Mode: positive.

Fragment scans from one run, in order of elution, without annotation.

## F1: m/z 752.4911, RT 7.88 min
89.059	2
117.089	1
133.085	2
144.077	1
177.111	1
199.124	1
221.138	1
377.210	1
741.504	2
742.007	1
749.532	1
750.013	16
750.513	15
752.489	100

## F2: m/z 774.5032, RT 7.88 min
89.060	2
133.083	2
144.078	1
166.089	1
177.113	2
199.123	1
221.137	1
377.211	1
741.491	1
763.512	1
772.024	23
772.529	20
772.610	1
774.502	100

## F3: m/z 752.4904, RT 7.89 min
89.059	3
133.084	2
177.111	2
221.138	1
243.151	1
741.505	2
741.999	1
742.506	1
748.521	1
749.529	1
750.011	19
750.514	18
752.490	100

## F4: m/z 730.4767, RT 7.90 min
89.060	2
133.085	2
177.112	1
199.125	1
719.479	2
719.988	1
720.491	1
728.000	19
728.501	16
730.476	100

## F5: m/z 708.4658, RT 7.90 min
89.060	2
133.085	3
177.110	3
178.115	1
199.128	1
221.139	1
243.151	1
697.476	2
697.975	1
705.452	1
705.500	1
705.985	12
706.488	13
708.464	100

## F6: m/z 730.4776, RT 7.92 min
89.059	2
133.086	1
144.078	1
166.087	2
177.111	2
221.139	1
243.152	1
265.167	1
377.215	1
719.485	2
719.971	1
727.999	18
728.501	14
730.476	100

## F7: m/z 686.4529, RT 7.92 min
89.059	4
133.085	2
155.098	2
177.112	3
199.125	1
210.114	1
221.140	1
243.153	1
549.323	1
675.455	2
675.964	3
683.974	16
684.472	13
686.450	100

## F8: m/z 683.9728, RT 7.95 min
85.100	6
89.059	19
117.088	6
133.085	28
177.110	23
184.073	5
221.138	11
276.156	6
675.459	16
675.958	18
676.462	13
680.452	7
681.494	15
683.972	100

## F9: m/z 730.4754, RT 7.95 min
89.059	4
133.086	3
144.078	1
177.112	2
221.138	1
243.150	1
697.964	1
719.484	2
719.990	2
720.485	1
727.482	1
727.999	19
728.501	16
730.477	100

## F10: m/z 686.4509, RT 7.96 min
89.059	3
117.091	1
133.085	2
166.090	1
177.111	1
199.123	1
221.138	1
377.216	1
421.235	1
675.458	2
675.966	2
683.973	13
684.473	10
686.451	100

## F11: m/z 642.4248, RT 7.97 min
89.059	3
133.085	3
177.111	3
221.137	2
232.130	1
243.150	1
254.142	1
505.290	1
631.436	3
631.933	3
632.436	1
639.947	13
640.447	9
642.424	100

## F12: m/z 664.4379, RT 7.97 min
89.059	2
133.085	2
144.076	1
166.089	1
177.113	2
221.137	1
254.143	1
358.269	1
631.432	1
653.451	3
653.951	2
661.959	14
662.461	10
664.437	100

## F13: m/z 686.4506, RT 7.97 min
89.060	2
133.084	3
177.112	3
188.099	1
221.137	1
276.154	1
333.185	1
380.284	1
675.457	3
675.964	3
676.474	1
683.974	15
684.477	11
686.450	100

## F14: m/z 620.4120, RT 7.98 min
89.059	2
133.085	3
177.112	2
199.126	1
221.138	1
393.968	1
477.990	1
540.005	3
558.015	2
609.422	3
609.922	4
617.933	10
618.435	9
620.411	100

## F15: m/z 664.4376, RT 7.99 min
89.058	2
133.085	4
144.077	1
177.110	2
199.125	1
221.138	1
232.128	1
653.442	4
653.946	2
654.447	1
661.467	1
661.961	11
662.462	10
664.437	100

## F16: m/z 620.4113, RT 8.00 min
89.059	2
133.085	3
177.111	2
245.936	1
331.955	1
393.970	2
477.991	2
540.007	4
558.019	2
609.419	4
609.922	2
617.934	11
618.435	8
620.411	100

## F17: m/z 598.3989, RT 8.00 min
89.059	2
133.085	3
155.098	1
177.111	3
199.122	1
221.138	1
232.131	1
243.150	1
461.260	1
587.406	3
587.910	2
595.920	7
596.421	5
598.398	100

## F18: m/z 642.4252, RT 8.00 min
89.060	3
133.085	3
177.111	2
210.115	1
221.137	1
243.152	1
254.139	1
516.316	1
631.428	2
631.938	2
632.439	1
639.948	9
640.447	9
642.424	100

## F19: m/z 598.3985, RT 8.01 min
89.059	2
133.085	2
166.091	1
177.112	2
188.103	1
221.140	2
232.130	1
461.267	1
587.406	4
587.910	3
588.409	1
595.920	8
596.422	6
598.398	100

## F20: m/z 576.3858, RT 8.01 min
89.058	4
133.085	4
177.110	2
210.117	2
221.139	2
232.128	1
243.151	2
439.251	1
565.396	3
565.896	3
566.397	2
573.908	4
574.409	4
576.385	100

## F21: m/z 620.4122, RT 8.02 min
133.084	3
245.937	3
267.942	2
331.954	2
393.974	3
455.989	2
475.996	2
477.988	3
540.006	9
558.017	3
609.423	4
617.931	7
618.434	7
620.411	100

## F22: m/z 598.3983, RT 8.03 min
85.100	1
89.060	3
133.085	3
177.111	3
199.126	1
210.117	1
221.137	1
232.129	1
377.213	1
587.408	4
587.902	1
595.918	7
596.426	4
598.398	100

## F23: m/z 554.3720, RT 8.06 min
89.059	3
133.085	2
166.089	1
177.112	1
188.103	2
210.114	1
232.129	1
417.239	1
417.739	1
543.379	3
543.882	3
551.894	3
552.393	3
554.372	100

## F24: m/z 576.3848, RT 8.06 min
89.059	3
133.085	4
166.091	1
177.113	3
188.104	1
221.137	1
439.256	2
565.393	4
565.898	3
566.397	1
569.316	1
573.907	5
574.407	5
576.385	100

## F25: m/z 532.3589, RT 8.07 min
89.059	3
133.085	5
166.089	1
177.113	2
188.102	2
210.115	1
254.140	1
395.229	2
395.729	1
521.367	3
521.867	3
529.882	2
530.387	2
532.359	100

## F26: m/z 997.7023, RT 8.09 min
993.750	4
994.732	1
995.752	1
997.701	100

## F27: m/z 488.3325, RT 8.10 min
89.059	3
133.085	6
155.099	2
166.089	1
177.111	3
188.098	1
210.115	1
221.138	1
243.151	1
351.199	2
477.331	1
477.846	1
478.355	1
488.333	100

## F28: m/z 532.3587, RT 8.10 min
89.059	3
133.084	3
166.088	1
177.111	2
210.112	1
221.137	1
232.130	1
276.153	1
395.227	3
521.366	3
521.873	2
529.882	3
530.391	1
532.358	100

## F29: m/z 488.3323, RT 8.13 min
89.059	5
91.073	1
117.090	2
133.085	6
146.095	1
155.098	2
177.113	3
265.166	1
351.198	2
351.694	1
380.279	1
481.272	2
486.360	2
488.333	100

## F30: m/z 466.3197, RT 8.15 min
85.099	1
89.057	5
95.086	1
102.068	2
107.086	3
133.085	8
164.105	2
177.112	8
188.100	2
199.124	3
283.178	2
418.092	1
464.319	2
466.318	100

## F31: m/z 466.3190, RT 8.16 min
80.053	4
89.057	5
109.097	2
167.058	2
177.115	7
188.100	2
197.116	2
199.126	3
221.141	2
442.687	2
455.335	3
463.302	2
463.817	2
466.319	100

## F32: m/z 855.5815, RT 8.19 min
85.098	1
89.059	2
133.086	2
234.135	1
271.136	1
331.178	1
391.198	2
507.281	1
831.034	1
851.560	3
851.620	2
852.615	2
853.611	1
855.581	100

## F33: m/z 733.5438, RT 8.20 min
731.508	1
733.543	100

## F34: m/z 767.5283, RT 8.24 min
133.085	1
177.114	1
227.130	1
271.144	1
377.278	1
751.130	1
755.594	1
763.562	1
764.514	1
764.563	2
765.364	1
765.443	1
765.527	2
767.528	100

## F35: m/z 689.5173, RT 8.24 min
686.562	1
689.518	100

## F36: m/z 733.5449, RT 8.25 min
731.492	1
733.544	100

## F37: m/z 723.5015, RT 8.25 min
89.058	1
133.083	2
184.074	1
185.075	1
188.064	1
331.226	1
397.220	1
515.289	1
711.558	1
719.496	2
720.457	1
720.543	1
721.485	2
723.502	100

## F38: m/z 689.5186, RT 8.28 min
687.494	1
689.517	100

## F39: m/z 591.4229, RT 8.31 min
127.037	1
133.087	1
161.111	1
310.310	1
375.327	1
405.353	1
423.363	1
424.374	1
467.413	1
546.187	1
579.470	1
588.452	1
589.410	8
591.423	100

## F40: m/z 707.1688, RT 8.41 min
223.069	10
225.041	7
355.069	14
356.080	9
359.043	7
371.103	8
372.106	7
373.096	24
703.467	6
703.504	12
704.490	8
704.517	8
705.476	15
707.167	100

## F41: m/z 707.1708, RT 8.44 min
223.069	11
283.154	17
300.062	13
301.065	17
411.316	22
495.350	12
622.239	13
667.713	12
687.461	15
703.516	25
704.513	21
705.422	13
705.494	37
707.169	100

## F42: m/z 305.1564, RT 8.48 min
97.069	3
133.099	3
161.073	3
219.135	3
234.245	4
286.988	3
303.136	11
305.157	100

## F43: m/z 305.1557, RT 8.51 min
107.073	5
199.148	4
207.100	3
303.096	5
303.141	5
305.156	100

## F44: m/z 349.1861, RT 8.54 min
146.072	7
151.108	8
165.089	6
165.114	8
191.112	6
207.093	6
209.128	10
227.048	7
242.992	6
333.200	5
347.141	6
347.180	17
347.253	8
349.183	100

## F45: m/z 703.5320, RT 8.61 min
89.059	7
184.068	7
205.127	10
277.141	10
348.238	7
365.137	7
440.317	7
484.838	7
502.275	7
516.350	8
603.534	11
670.542	11
701.310	11
703.528	100

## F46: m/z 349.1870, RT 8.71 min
235.091	5
273.134	4
280.264	5
330.269	4
347.185	15
349.185	100

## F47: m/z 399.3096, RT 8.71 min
97.064	10
139.074	8
151.110	6
173.147	8
181.082	7
194.108	6
209.068	7
227.090	6
254.208	10
261.135	6
274.927	6
397.260	10
397.369	6
399.310	100

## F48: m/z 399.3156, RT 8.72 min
115.963	47
116.969	56
126.970	58
160.980	62
197.076	69
231.080	56
269.982	49
271.931	53
360.789	60
378.997	76
381.129	51
387.005	71
397.294	100
397.372	76

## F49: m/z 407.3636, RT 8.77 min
81.067	8
119.083	9
123.116	9
191.178	22
195.113	11
203.175	52
204.183	8
217.192	17
218.204	8
243.217	13
269.224	18
323.285	9
405.169	20
407.365	100

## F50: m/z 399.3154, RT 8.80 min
115.970	85
149.985	53
184.886	53
230.984	74
309.168	62
318.162	59
338.840	56
382.182	56
382.264	74
382.377	94
386.998	59
395.958	68
397.297	97
397.331	100

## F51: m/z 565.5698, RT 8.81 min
281.296	21
282.276	77
283.283	23
299.311	18
309.328	13
310.311	89
311.310	11
327.336	21
328.337	9
397.137	4
548.510	7
562.414	4
562.571	7
565.567	100

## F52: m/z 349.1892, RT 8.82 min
101.069	5
146.126	6
173.043	5
216.920	7
287.146	4
331.193	4
347.174	7
347.198	9
347.264	9
349.184	100

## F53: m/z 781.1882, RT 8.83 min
117.089	16
141.120	9
192.104	10
201.001	10
285.014	9
299.069	10
355.072	12
361.022	11
373.090	17
439.895	11
447.121	16
568.992	10
778.577	12
781.188	100

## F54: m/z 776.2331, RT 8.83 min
167.053	45
225.046	30
266.997	43
281.050	59
285.011	30
286.009	31
297.085	57
299.065	48
300.063	51
301.057	32
355.072	61
371.101	100
517.259	32
607.431	55

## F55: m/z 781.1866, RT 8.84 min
223.060	9
227.034	9
335.188	8
356.071	14
357.070	11
371.093	20
372.098	13
373.107	11
446.117	11
641.443	10
777.022	10
777.536	15
779.589	14
781.189	100

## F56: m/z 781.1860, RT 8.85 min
175.128	14
299.071	26
355.056	16
371.101	31
372.104	15
445.114	16
447.118	19
585.993	10
769.372	10
777.535	17
777.592	11
778.582	15
779.545	11
781.185	100

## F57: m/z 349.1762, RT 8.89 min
121.987	43
125.104	62
151.094	68
233.070	47
263.126	40
270.245	60
292.134	43
347.164	85
347.181	100

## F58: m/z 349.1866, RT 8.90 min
98.971	3
217.881	4
256.921	4
282.271	3
291.162	3
293.135	4
326.085	3
347.184	7
349.182	100

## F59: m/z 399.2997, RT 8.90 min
114.055	50
123.039	50
133.966	56
143.124	79
164.913	88
180.979	59
183.965	79
190.878	59
190.903	53
233.146	47
342.769	65
397.289	100

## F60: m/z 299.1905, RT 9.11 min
114.090	5
165.084	6
177.106	7
184.889	8
197.209	5
210.887	7
239.091	7
253.173	8
253.197	12
256.110	6
273.970	12
280.201	5
297.195	9
299.187	100

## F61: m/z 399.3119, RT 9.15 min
74.936	77
125.132	69
148.960	100
190.901	60
201.033	60
239.147	69
267.125	80
270.063	74
308.290	66
318.084	80
354.691	94
356.926	77
397.186	97
397.330	89

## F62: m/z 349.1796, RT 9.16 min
121.027	5
131.066	4
180.149	4
281.140	5
291.159	5
332.182	8
347.174	5
347.215	4
349.184	100

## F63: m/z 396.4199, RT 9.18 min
114.055	28
125.131	10
137.137	11
149.099	12
200.201	16
233.153	10
241.172	21
265.081	12
284.313	20
301.303	18
337.161	18
394.090	11
394.407	16
396.420	100

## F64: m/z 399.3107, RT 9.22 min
80.948	6
97.094	6
116.969	7
154.976	6
185.150	6
195.094	6
228.955	5
233.097	6
284.820	9
325.109	5
369.004	8
386.990	6
397.295	11
399.308	100

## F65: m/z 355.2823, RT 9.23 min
100.075	9
123.091	7
151.147	7
157.078	9
231.035	7
273.259	6
279.116	7
353.207	10
355.283	100

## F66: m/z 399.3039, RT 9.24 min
80.946	52
88.075	86
103.075	55
144.139	55
173.133	55
177.127	57
184.887	50
230.158	57
325.131	52
327.949	73
352.938	55
359.931	55
397.190	66
397.417	100

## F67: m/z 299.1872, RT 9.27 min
147.117	86
181.123	83
212.163	90
222.149	79
239.018	76
241.117	62
258.148	59
263.224	55
283.168	100

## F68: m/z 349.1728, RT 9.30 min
80.933	78
181.079	74
181.950	100
182.959	93
196.112	63
197.181	81
219.096	81
310.311	78
334.214	81

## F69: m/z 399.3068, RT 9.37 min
115.965	8
117.958	4
135.027	5
149.985	12
173.094	6
197.079	5
203.055	4
229.924	4
263.942	4
268.923	4
312.970	4
373.163	5
397.288	9
399.307	100

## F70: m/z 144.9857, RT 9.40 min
103.955	12
121.965	100
122.968	5
123.965	16
126.970	5
127.973	5
131.959	25
144.983	37

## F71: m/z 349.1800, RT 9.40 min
116.988	5
141.164	4
195.085	4
208.066	5
211.097	6
216.052	5
240.108	5
289.137	4
308.862	5
333.196	5
347.010	4
347.147	4
347.194	8
349.184	100

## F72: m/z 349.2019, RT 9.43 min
180.181	100
213.122	77
234.104	69
265.141	77
281.139	96
303.222	77
332.158	81
347.160	88

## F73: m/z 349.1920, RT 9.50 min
114.058	74
125.093	63
151.096	81
153.085	67
195.875	70
226.119	85
251.216	67
255.118	59
269.185	67
278.151	78
288.234	81
304.111	100

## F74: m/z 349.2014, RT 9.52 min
181.052	20
221.116	33
239.141	21
286.986	33
301.973	19
310.136	25
347.176	100

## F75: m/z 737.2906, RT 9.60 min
101.094	6
190.044	7
216.850	7
217.013	8
272.162	6
323.972	6
334.132	8
400.953	6
464.974	11
493.650	7
526.564	8
569.379	100
570.381	18
668.462	6

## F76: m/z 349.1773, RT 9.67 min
172.027	42
184.014	31
197.194	42
199.171	31
217.019	44
221.115	40
275.153	45
281.126	35
291.032	40
333.291	36
347.152	35
347.185	100
347.227	29

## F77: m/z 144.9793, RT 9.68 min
85.039	5
121.965	100
131.961	30
144.982	39

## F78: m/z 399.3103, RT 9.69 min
148.968	8
181.001	6
184.980	6
230.043	6
247.931	11
282.931	5
285.011	5
337.142	5
365.145	6
379.970	8
396.822	7
397.181	8
397.288	9
399.308	100

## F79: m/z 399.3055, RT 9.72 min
115.963	10
127.085	5
173.081	8
188.984	4
191.067	5
191.898	5
215.021	5
281.095	5
290.923	5
318.935	5
378.027	5
397.293	10
397.333	8
399.309	100

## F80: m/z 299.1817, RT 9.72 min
89.060	5
129.985	4
153.038	5
158.967	8
195.127	8
198.078	6
253.176	11
255.110	9
257.269	5
257.950	5
258.128	5
263.170	8
297.173	6
299.184	100

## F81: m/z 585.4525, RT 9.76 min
123.031	9
157.088	10
181.081	9
190.910	9
237.999	10
248.861	12
249.106	9
259.896	9
272.967	9
420.194	10
464.282	17
530.384	9
582.978	11
585.450	100

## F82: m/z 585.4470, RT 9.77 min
80.948	9
124.087	6
190.908	7
209.090	4
217.108	5
251.007	4
251.822	4
419.040	5
430.160	4
558.029	9
582.064	4
583.364	6
583.564	4
585.447	100

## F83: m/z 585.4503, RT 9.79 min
191.045	3
217.099	5
232.980	3
250.863	3
254.144	3
261.098	3
310.304	3
396.040	3
442.210	3
525.023	3
546.981	3
583.250	3
583.359	4
585.448	100

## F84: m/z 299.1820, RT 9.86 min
131.080	9
132.101	9
256.999	10
296.886	7
299.181	100

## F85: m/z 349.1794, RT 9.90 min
156.097	5
157.076	6
162.910	4
181.104	6
190.948	5
315.189	4
322.900	4
347.125	4
347.175	8
347.201	10
349.183	100

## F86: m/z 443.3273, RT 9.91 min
121.057	61
173.073	52
175.111	59
188.054	64
193.152	59
201.159	52
204.187	64
237.114	55
273.939	75
278.937	59
307.955	82
335.181	66
441.222	45
441.312	100

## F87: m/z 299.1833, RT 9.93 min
121.002	6
126.094	8
163.072	5
183.095	7
210.099	7
215.067	6
232.152	9
241.066	5
252.151	6
256.916	6
271.065	12
279.167	7
297.186	6
299.182	100

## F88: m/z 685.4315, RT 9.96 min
101.070	7
123.041	10
190.908	12
195.150	8
351.042	7
351.167	7
351.737	13
519.776	7
573.939	7
608.422	10
683.243	9
683.367	7
683.426	8
685.433	100

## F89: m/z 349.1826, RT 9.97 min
114.053	50
115.965	100
133.975	59
148.081	50
176.076	84
221.073	56
234.146	53
235.091	75
265.134	72
291.112	50
296.254	50
309.153	50
329.074	66
347.163	59

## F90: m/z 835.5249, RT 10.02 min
118.098	7
172.080	8
173.079	100
174.085	8
178.902	6
432.839	6
501.066	11
503.313	6
570.727	7
571.380	7
626.417	6
685.438	7
757.552	8
783.540	10

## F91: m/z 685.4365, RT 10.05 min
665.461	1
685.437	100
